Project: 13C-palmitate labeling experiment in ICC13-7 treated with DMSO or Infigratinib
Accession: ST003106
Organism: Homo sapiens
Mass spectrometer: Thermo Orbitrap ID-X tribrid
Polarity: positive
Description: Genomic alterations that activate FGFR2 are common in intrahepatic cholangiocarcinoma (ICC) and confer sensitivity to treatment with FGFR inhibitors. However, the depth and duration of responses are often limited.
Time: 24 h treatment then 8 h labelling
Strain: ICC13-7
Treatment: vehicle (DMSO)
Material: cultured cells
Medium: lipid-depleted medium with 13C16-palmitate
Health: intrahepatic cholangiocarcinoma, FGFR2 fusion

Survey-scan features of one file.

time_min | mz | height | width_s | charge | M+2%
8.35 | 403.180 | 9.7e5 | 43 | - | -
8.35 | 425.162 | 1.1e5 | 43 | - | -
8.35 | 404.177 | 3.5e4 | 33 | - | -
8.43 | 331.147 | 1.4e3 | 38 | - | -
8.51 | 402.196 | 6.2e4 | 28 | - | -
8.59 | 409.246 | 6.4e6 | 23 | 1 | 2
8.59 | 407.239 | 3.6e6 | 23 | 1 | -
8.59 | 411.252 | 2.8e6 | 23 | 1 | -
8.59 | 431.227 | 7.0e4 | 23 | - | -
8.59 | 414.196 | 5.3e4 | 60 | - | -
8.59 | 433.234 | 4.0e4 | 18 | - | -
8.59 | 429.221 | 3.8e4 | 33 | - | -
8.59 | 434.166 | 3.5e4 | 14 | - | -
8.59 | 412.249 | 1.7e4 | 14 | - | -
8.59 | 432.238 | 8.5e3 | 37 | - | -
8.59 | 414.109 | 8.0e3 | 28 | - | -
8.59 | 204.123 | 1.7e3 | 18 | - | -
8.59 | 206.130 | 1.5e3 | 18 | - | -
8.67 | 400.093 | 4.7e4 | 23 | 1 | 63
8.67 | 410.243 | 3.0e4 | 18 | - | -
8.67 | 437.170 | 2.0e4 | 23 | - | -
8.67 | 417.217 | 1.7e4 | 23 | - | -
8.67 | 432.029 | 1.6e4 | 18 | - | -
8.67 | 439.180 | 1.4e4 | 23 | - | -
8.67 | 418.217 | 9.4e3 | 42 | - | -
8.74 | 400.191 | 4.4e4 | 32 | - | -
8.74 | 385.169 | 1.0e3 | 32 | - | -
8.82 | 413.124 | 1.8e5 | 23 | 1 | 6
8.82 | 415.130 | 8.8e4 | 18 | 1 | -
8.82 | 416.175 | 3.6e4 | 41 | - | -
8.82 | 411.125 | 3.4e4 | 23 | - | -
8.82 | 432.231 | 2.8e4 | 32 | - | -
8.82 | 425.200 | 1.5e4 | 32 | - | -
8.82 | 301.137 | 5.1e3 | 23 | 1 | -
8.90 | 421.201 | 7.2e4 | 18 | - | -
8.90 | 432.226 | 4.4e4 | 18 | - | -
8.90 | 289.137 | 1.7e4 | 18 | 1 | -
8.90 | 401.063 | 1.5e4 | 18 | - | -
8.90 | 419.186 | 7.7e3 | 18 | - | -
8.97 | 413.200 | 1.9e5 | 23 | 1 | -
